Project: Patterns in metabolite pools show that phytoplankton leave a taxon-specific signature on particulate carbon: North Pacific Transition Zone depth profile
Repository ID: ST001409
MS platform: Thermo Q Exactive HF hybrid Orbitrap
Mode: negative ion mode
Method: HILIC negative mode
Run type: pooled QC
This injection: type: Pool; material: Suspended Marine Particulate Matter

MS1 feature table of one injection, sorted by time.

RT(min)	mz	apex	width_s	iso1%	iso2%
7.62	284.268	9.8e4	6	-	-
7.64	60.957	4.1e5	12	-	-
7.64	61.036	3.0e5	21	-	-
7.65	92.024	2.0e5	5	-	-
7.65	112.985	1.5e5	10	-	-
7.65	419.837	1.2e5	18	-	-
7.67	417.839	9.6e4	8	-	-
7.68	60.974	2.5e5	37	-	-
7.68	203.834	1.4e5	21	-	-
7.70	64.000	1.8e5	21	-	-
7.70	213.073	1.7e5	33	-	-
7.70	137.940	1.6e5	21	-	-
7.71	61.027	3.9e5	21	-	-
7.71	120.056	1.5e5	9	-	-
7.73	336.080	2.9e5	11	-	-
7.76	79.956	2.3e5	42	-	-
7.76	355.099	1.9e5	15	-	-
7.77	91.039	1.5e5	52	-	-
7.79	72.992	1.8e5	20	-	-
7.80	267.074	1.7e5	18	-	-
7.80	158.911	1.1e5	21	-	-
7.82	227.559	2.4e5	21	-	-
7.83	171.067	4.0e5	5	-	-
7.83	131.036	3.7e5	6	-	-
7.83	130.040	3.6e5	5	-	-
7.83	157.051	3.6e5	5	-	-
7.83	148.051	3.4e5	6	-	-
7.83	134.035	2.6e5	19	-	-
7.83	150.067	2.3e5	5	-	-
7.83	60.974	2.1e5	24	-	-
7.83	164.035	1.5e5	10	-	-
7.83	110.035	1.4e5	9	-	-
7.85	107.933	3.0e5	72	-	-
7.85	89.023	1.8e5	4	-	-
7.86	139.016	3.8e5	14	-	-
7.88	61.003	3.6e5	22	-	-
7.88	98.024	1.5e5	27	-	-
7.89	417.839	1.7e5	6	-	-
7.89	203.834	1.7e5	11	-	-
7.89	562.875	1.4e5	7	-	-
